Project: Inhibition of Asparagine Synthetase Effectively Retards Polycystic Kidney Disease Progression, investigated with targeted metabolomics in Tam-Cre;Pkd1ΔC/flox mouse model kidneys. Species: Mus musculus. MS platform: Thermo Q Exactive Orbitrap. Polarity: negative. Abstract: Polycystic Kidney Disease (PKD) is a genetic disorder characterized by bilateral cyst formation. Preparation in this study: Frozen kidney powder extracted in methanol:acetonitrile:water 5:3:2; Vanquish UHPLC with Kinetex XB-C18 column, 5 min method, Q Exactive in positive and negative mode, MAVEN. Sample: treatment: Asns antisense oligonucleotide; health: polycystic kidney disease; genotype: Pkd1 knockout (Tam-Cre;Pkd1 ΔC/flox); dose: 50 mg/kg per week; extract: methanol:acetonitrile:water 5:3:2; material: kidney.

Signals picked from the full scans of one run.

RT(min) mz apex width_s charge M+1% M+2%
0.77 72.112 6.0e4 4 - - -
0.78 278.986 5.9e5 4 1 9 -
0.78 322.955 3.3e5 4 - - -
0.78 540.970 3.2e5 3 - - -
0.78 524.938 3.2e5 4 - - -
0.78 674.929 2.8e5 3 - - -
0.78 748.945 2.8e5 4 1 23 22
0.78 510.980 2.2e5 4 - - -
0.78 406.956 1.0e5 2 - - -
0.78 564.931 9.2e4 3 - - -
0.78 918.979 8.5e4 5 - - -
0.78 532.925 8.3e4 2 - - -
0.78 676.887 6.1e4 1 - - -
0.78 376.963 4.5e5 4 - - -
0.78 434.948 3.6e5 3 - - -
0.78 224.978 3.0e5 5 - - -
0.78 426.961 2.8e5 5 - - -
0.78 444.951 2.6e5 4 - - -
0.78 622.915 2.2e5 4 - - -
0.78 614.928 1.7e5 3 - - -
0.78 510.923 1.6e5 4 - - -
0.78 690.903 1.5e5 4 - - -
0.78 420.932 1.4e5 4 - - -
0.78 638.889 9.4e4 2 - - -
0.78 720.892 9.4e4 3 - - -
0.78 662.908 7.9e4 1 - - -
0.78 712.905 7.4e4 2 - - -
0.78 802.895 7.1e4 3 - - -
0.78 788.880 6.8e4 3 - - -
0.78 338.929 5.3e4 2 - - -
0.78 488.920 5.3e4 3 - - -
0.79 264.971 1.8e5 4 - - -
0.79 474.941 1.6e5 3 - - -
0.79 540.912 1.6e5 2 - - -
0.79 608.900 1.4e5 3 - - -
0.79 352.945 1.3e5 2 - - -
0.79 392.937 1.2e5 2 - - -
0.79 254.968 1.1e5 4 - - -
0.79 144.973 1.0e5 4 - - -
0.79 460.925 1.0e5 3 - - -
0.79 378.962 8.9e4 3 - - -
0.79 384.951 8.0e4 1 - - -
0.79 706.876 7.9e4 3 - - -
0.79 436.946 7.2e4 3 - - -
0.79 624.873 6.7e4 2 - - -
0.79 556.886 6.2e4 1 - - -
0.79 580.905 6.0e4 1 - - -
0.79 332.958 5.4e4 4 - - -
0.79 344.958 2.9e5 2 - - -
0.79 196.983 2.2e5 3 - - -
0.79 360.932 2.1e5 2 - - -
0.79 362.948 2.0e5 3 - - -
0.79 294.960 1.9e5 3 - - -
0.79 442.935 1.8e5 2 - - -
0.79 412.946 1.3e5 5 - - -
0.79 316.979 1.3e5 8 - - -
0.79 458.909 1.2e5 1 - - -
0.79 428.920 1.2e5 4 - - -
0.79 222.135 1.0e5 6 - - -
0.79 376.906 9.7e4 1 - - -
0.79 526.897 9.1e4 4 - - -
0.79 314.969 8.6e4 5 - - -
0.79 229.060 7.6e4 5 - - -
0.79 482.928 7.0e4 2 - - -
0.79 496.907 6.5e4 4 - - -
0.79 280.945 6.4e4 2 - - -
0.79 594.884 5.9e4 1 - - -
0.79 262.955 4.4e5 2 - - -
0.79 246.981 2.3e5 5 - - -
0.79 278.929 2.3e5 2 - - -
0.79 114.980 2.3e5 2 - - -
0.79 128.960 1.9e5 4 - - -
0.79 330.943 1.6e5 2 - - -
0.79 346.916 1.4e5 2 - - -
0.79 290.187 1.2e5 2 - - -
0.79 264.913 1.2e5 2 - - -
0.79 173.009 1.1e5 1 - - -
0.79 236.919 1.0e5 2 - - -
0.79 302.948 1.0e5 2 - - -
0.79 158.970 8.7e4 2 - - -
0.79 182.968 7.8e4 3 - - -
0.79 318.922 7.6e4 1 - - -
0.79 444.894 6.9e4 1 - - -
0.79 468.912 6.6e4 1 - - -
0.79 71.014 5.7e4 6 - - -
0.79 386.909 5.5e4 1 - - -
0.79 286.974 5.4e4 2 - - -
0.80 84.991 3.1e5 4 - - -
0.80 248.939 2.4e5 2 - - -
0.80 220.945 1.8e5 2 - - -
0.80 232.966 1.3e5 2 - - -
0.80 204.971 1.2e5 3 - - -
0.80 100.965 7.8e4 3 - - -
0.80 288.932 6.8e4 2 - - -
0.80 304.906 6.7e4 2 - - -
0.80 205.035 5.9e4 1 - - -
0.80 332.901 5.7e4 1 - - -
0.80 176.984 5.4e4 4 - - -
0.80 316.927 5.3e4 1 - - -
0.80 94.981 1.7e5 9 - - -
0.80 206.929 9.5e4 2 - - -
0.80 190.955 5.8e4 2 - - -
0.80 158.939 5.6e4 2 - - -
0.81 160.936 1.4e5 1 - - -
0.81 286.916 6.3e4 3 - - -
0.81 100.986 8.9e4 4 - - -
0.81 220.887 7.6e4 3 - - -
0.81 204.913 7.0e4 3 - - -
0.84 194.906 3.5e5 2 - - -
0.84 140.012 6.7e4 6 - - -
0.84 180.067 3.3e5 1 - - -
0.85 75.009 3.6e5 4 - - -
0.85 148.044 6.6e4 4 - - -
0.87 89.024 2.4e5 3 - - -
0.87 68.014 2.2e5 2 - - -
0.87 135.031 1.6e5 1 - - -
0.87 262.070 7.3e4 1 - - -
0.88 243.062 4.8e5 1 1 9 -
0.88 151.026 3.7e5 2 1 8 -
0.88 279.039 8.3e4 1 - - -
0.88 306.058 5.6e4 1 - - -
0.88 212.090 2.2e5 2 1 12 -
0.88 198.075 1.1e5 2 - - -
0.88 170.080 9.4e4 2 - - -
0.88 100.934 6.6e4 2 - - -
0.88 306.049 6.6e4 2 - - -
0.88 228.064 6.4e4 2 - - -
0.88 307.047 5.8e4 2 - - -
0.89 109.041 1.2e5 2 - - -
0.89 126.965 5.4e5 4 - - -
0.89 194.906 4.3e5 4 - - -
0.89 127.001 3.1e5 3 - - -
0.89 201.026 1.2e5 5 - - -
0.89 195.906 6.0e4 52 - - -
0.89 174.992 6.4e4 25 - - -
0.89 140.012 6.2e4 9 - - -
0.89 192.965 5.3e4 29 - - -
0.90 134.895 2.1e5 6 - - -
0.90 106.041 1.1e5 5 - - -
0.90 193.963 5.7e4 44 - - -
0.91 99.007 1.5e5 1 - - -
0.91 95.025 9.3e4 10 - - -
0.92 78.919 4.2e5 2 - - -
0.92 99.006 1.3e5 9 - - -
0.93 89.024 2.1e5 3 - - -
0.94 109.041 1.4e5 2 - - -
0.95 194.906 4.2e5 3 - - -
0.95 201.025 9.7e4 1 - - -
0.97 201.025 9.4e4 1 1 10 -
0.98 164.072 1.2e5 7 - - -
0.99 127.001 2.7e5 2 - - -
0.99 106.041 9.8e4 2 - - -
0.99 92.025 8.5e4 8 - - -
0.99 194.906 3.4e5 3 - - -
1.00 126.965 5.3e5 2 - - -
1.01 78.919 4.2e5 5 - - -
1.01 267.074 2.4e5 2 1 11 -
1.01 177.968 1.9e5 15 - - -
1.01 115.076 7.8e4 6 - - -
1.02 127.001 2.7e5 3 - - -
1.02 201.025 1.0e5 3 - - -
1.02 126.965 5.2e5 2 - - -
1.02 78.919 4.0e5 2 - - -
1.02 121.030 1.1e5 5 - - -
1.03 94.981 1.2e5 5 - - -
1.03 106.041 1.0e5 2 - - -
1.03 127.001 3.0e5 4 - - -
1.05 201.025 1.1e5 1 - - -
1.05 109.041 1.5e5 7 - - -
1.05 106.041 1.4e5 2 - - -
1.05 202.987 1.3e5 22 - - -
1.05 114.934 7.8e4 21 - - -
1.06 134.895 2.3e5 3 - - -
1.06 136.892 8.0e4 52 - - -
1.06 188.002 7.8e4 2 - - -
1.06 72.009 1.8e5 3 - - -
1.07 80.917 4.4e5 13 - - -
1.07 176.970 6.3e4 61 - - -
1.07 201.026 1.3e5 4 - - -
1.07 116.035 7.9e4 14 - - -
1.08 177.968 2.1e5 8 - - -
1.08 96.970 1.3e5 3 - - -
1.08 174.955 1.2e5 35 - - -
1.08 151.040 9.0e4 6 - - -
1.08 71.014 5.9e4 63 - - -
1.09 75.009 3.6e5 7 - - -
1.09 68.014 3.3e5 16 - - -
1.09 95.025 1.1e5 8 - - -
1.09 115.040 1.0e5 32 - - -
1.09 87.020 6.7e4 61 - - -
1.09 238.969 6.7e4 62 - - -
1.09 78.919 4.3e5 5 - - -
1.09 106.041 1.3e5 4 1 9 -
1.09 92.025 1.1e5 15 - - -
1.09 107.025 5.7e4 14 - - -
1.10 126.965 5.4e5 4 - - -
1.10 85.004 1.4e5 15 - - -
1.10 82.030 6.8e4 56 - - -
1.10 101.061 6.4e4 3 - - -
1.10 320.092 5.9e4 8 - - -
1.11 178.051 1.9e5 7 - - -
1.11 116.035 9.6e4 7 - - -
1.11 235.979 6.0e4 30 - - -
1.11 72.009 1.8e5 4 - - -
1.11 65.015 1.1e5 46 - - -
1.12 74.025 3.1e5 14 - - -
1.12 109.041 1.5e5 7 - - -
1.12 94.981 1.2e5 2 - - -
1.12 165.075 9.5e4 4 - - -
1.13 134.895 2.2e5 4 - - -
1.13 96.970 1.2e5 4 - - -
1.14 178.051 2.2e5 2 - - -
1.14 271.940 5.5e4 52 - - -
1.15 121.030 9.6e4 8 - - -
1.16 72.009 1.7e5 1 - - -
1.16 155.002 1.1e5 27 - - -
1.16 115.076 7.5e4 8 - - -
1.17 194.906 3.7e5 23 - - -
1.17 72.009 1.8e5 1 - - -
1.17 147.045 5.3e4 13 - - -
1.17 126.965 5.6e5 22 - - -
1.17 134.895 2.5e5 5 - - -
1.17 201.026 1.4e5 5 - - -
1.18 147.959 1.1e5 19 - - -
1.18 78.919 4.2e5 4 - - -
1.18 74.025 3.4e5 4 - - -
1.18 69.009 1.3e5 56 - - -
1.18 94.981 1.3e5 6 - - -
1.18 96.970 1.1e5 2 - - -
1.18 84.009 6.6e4 55 - - -
1.19 72.009 1.9e5 2 - - -
1.20 68.014 2.8e5 2 - - -
1.20 101.061 7.4e4 7 - - -
1.21 97.041 2.3e5 5 - - -
1.22 72.009 1.8e5 2 1 4 -
1.22 132.923 7.4e4 46 - - -
1.23 78.919 4.1e5 3 - - -
1.23 86.025 2.0e5 41 - - -
1.23 177.968 2.0e5 2 - - -
1.24 97.041 2.2e5 2 1 6 -
1.24 96.970 1.1e5 19 - - -
1.24 68.014 3.1e5 8 - - -
1.24 127.001 2.6e5 8 - - -
1.24 109.041 1.4e5 2 - - -
1.24 106.041 1.2e5 9 - - -
1.24 72.993 1.1e5 45 - - -
1.26 101.061 6.6e4 11 - - -
1.27 78.919 4.3e5 2 - - -
1.27 74.025 3.6e5 8 - - -
1.27 155.002 1.2e5 22 - - -
1.27 121.030 8.9e4 3 - - -
1.28 97.041 2.2e5 1 - - -
1.28 85.004 1.5e5 12 - - -
1.28 106.041 1.0e5 1 - - -
1.28 187.010 9.2e4 11 - - -
1.29 103.004 6.8e4 19 - - -
1.29 177.968 2.0e5 9 - - -
1.30 94.981 1.2e5 5 - - -
1.30 121.030 9.1e4 3 - - -
1.31 134.895 2.1e5 2 - - -
1.31 216.854 6.2e4 40 - - -
1.32 141.017 5.9e5 2 - - -
1.32 72.009 2.0e5 6 - - -
1.33 98.025 3.4e5 6 - - -
1.33 136.052 6.2e4 32 - - -
1.33 102.020 6.1e4 54 - - -
1.33 75.009 4.3e5 13 - - -
1.33 134.895 1.8e5 1 - - -
1.33 85.004 1.6e5 2 - - -
1.33 109.041 1.6e5 5 - - -
1.33 99.020 1.6e5 14 - - -
1.33 106.041 1.2e5 4 1 5 -
1.33 92.025 1.0e5 10 - - -
1.34 97.041 2.3e5 9 - - -
1.34 188.986 2.4e5 7 - - -
1.34 95.025 1.0e5 16 - - -
1.35 187.010 1.2e5 5 - - -
1.35 72.009 1.9e5 2 - - -
1.35 85.004 1.5e5 5 - - -
1.36 115.051 3.4e5 19 1 6 -
1.36 74.025 3.3e5 2 - - -
1.37 121.030 8.4e4 3 - - -
1.37 134.895 2.1e5 1 - - -
1.37 94.981 1.2e5 2 - - -
1.37 87.045 8.1e4 34 - - -
1.38 99.020 1.4e5 3 - - -
1.38 127.001 2.3e5 2 - - -
1.38 106.041 1.1e5 18 1 7 -
1.38 103.015 6.4e4 46 - - -
1.39 109.041 1.3e5 3 - - -
1.40 134.895 2.2e5 2 - - -
1.41 98.025 3.3e5 1 - - -
1.43 78.919 4.3e5 4 - - -
1.43 72.009 1.8e5 5 - - -
1.43 92.025 8.9e4 12 - - -
1.44 127.001 2.6e5 3 - - -
1.45 78.919 4.0e5 1 - - -
1.45 187.010 1.4e5 2 - - -
1.46 194.906 3.3e5 21 - - -
1.46 177.968 2.0e5 9 - - -
1.47 121.030 9.5e4 5 - - -
1.47 103.004 7.4e4 24 - - -
1.47 97.041 2.2e5 2 - - -
1.48 78.919 4.2e5 3 - - -
1.49 127.001 2.5e5 3 - - -
1.49 134.895 2.3e5 2 - - -
1.49 109.041 1.3e5 6 - - -
1.49 94.981 1.2e5 6 - - -
1.49 68.014 2.8e5 4 - - -
1.50 75.009 3.6e5 9 - - -
1.50 99.020 1.5e5 18 - - -
1.50 72.009 1.9e5 12 - - -
1.50 121.030 1.0e5 5 - - -
1.51 68.014 2.2e5 1 - - -
1.51 127.001 2.3e5 1 - - -
1.52 78.919 4.0e5 1 - - -
1.53 68.014 2.7e5 4 - - -
1.53 134.895 2.3e5 4 - - -
1.53 85.004 1.5e5 2 - - -
1.53 94.981 1.1e5 2 - - -
1.54 78.919 4.1e5 3 - - -
1.54 74.025 3.3e5 3 - - -
1.54 187.010 1.6e5 5 - - -
1.55 85.004 1.4e5 2 - - -
1.56 126.965 5.2e5 4 - - -
1.56 75.009 3.7e5 5 - - -
1.56 94.981 1.0e5 2 - - -
1.56 116.035 9.3e4 5 - - -
1.56 98.025 3.3e5 4 - - -
1.56 201.026 3.0e5 21 - - -
1.56 127.001 2.6e5 3 - - -
1.56 121.030 9.1e4 1 - - -
1.58 141.017 6.0e5 1 - - -
1.58 126.965 5.2e5 2 - - -
1.58 201.026 3.1e5 5 - - -
1.59 172.991 8.9e4 7 - - -
1.59 97.041 2.1e5 5 - - -
1.60 134.895 2.0e5 5 - - -
1.60 177.968 1.8e5 2 - - -
1.61 141.017 6.5e5 2 - - -
1.61 85.004 1.3e5 1 - - -
1.61 121.030 9.6e4 2 - - -
1.62 75.009 3.9e5 3 - - -
1.62 68.014 2.8e5 7 - - -
1.62 109.041 1.3e5 3 - - -
1.62 92.025 7.7e4 6 - - -
1.63 141.017 6.5e5 2 - - -
1.63 127.001 2.9e5 5 - - -
1.64 78.919 4.1e5 3 - - -
1.64 74.025 3.4e5 22 - - -
1.65 85.004 1.4e5 3 - - -
1.65 116.035 9.0e4 10 - - -
1.66 75.009 3.9e5 3 1 2 -
1.66 112.986 1.3e5 12 - - -
1.66 121.030 1.0e5 5 - - -
1.66 72.993 9.3e4 6 - - -
1.66 109.041 1.2e5 2 - - -
1.67 127.001 3.2e5 2 - - -
1.67 72.009 1.9e5 6 - - -
1.68 78.919 4.5e5 4 - - -
1.70 98.025 3.4e5 17 - - -
1.70 109.041 1.1e5 2 - - -
1.70 160.936 1.3e5 3 - - -
1.72 160.936 1.9e5 1 - - -
1.72 112.986 1.8e5 2 - - -
1.72 127.001 3.8e5 3 - - -
1.72 115.051 3.3e5 23 - - -
1.72 106.041 1.4e5 2 - - -
1.72 121.030 1.1e5 2 - - -
1.72 784.150 8.1e4 1 - - -
1.73 172.994 7.8e4 14 - - -
1.74 68.014 2.7e5 3 - - -
1.74 456.796 2.3e5 2 1 9 85
1.74 95.025 1.0e5 18 - - -
1.74 92.025 9.7e4 5 - - -
1.74 376.870 8.3e4 2 - - -
1.74 222.956 7.6e4 60 - - -
1.74 454.798 6.9e4 2 - - -
1.74 460.792 6.1e4 2 - - -
1.74 107.025 5.7e4 7 - - -
1.74 97.041 2.3e5 13 - - -
1.74 221.958 2.2e5 60 - - -
1.74 109.041 1.9e5 5 1 6 -
1.74 136.052 5.7e4 24 - - -
1.74 201.026 4.6e5 9 1 6 17
1.74 275.104 1.0e5 1 - - -
1.74 176.950 5.4e4 9 - - -
1.74 662.310 5.4e4 1 - - -
1.75 199.997 6.4e5 1 - - -
1.75 177.968 2.3e5 12 - - -
1.75 404.193 1.2e5 1 - - -
1.75 247.028 6.7e4 1 - - -
1.76 172.098 2.7e5 1 - - -
1.76 231.077 2.0e5 1 - - -
1.76 174.955 1.3e5 26 - - -
1.76 271.070 9.5e4 1 - - -
1.76 433.114 8.9e4 1 - - -
1.76 273.098 7.2e4 1 - - -
1.76 165.019 5.8e4 1 - - -
1.76 243.992 1.7e5 1 - - -
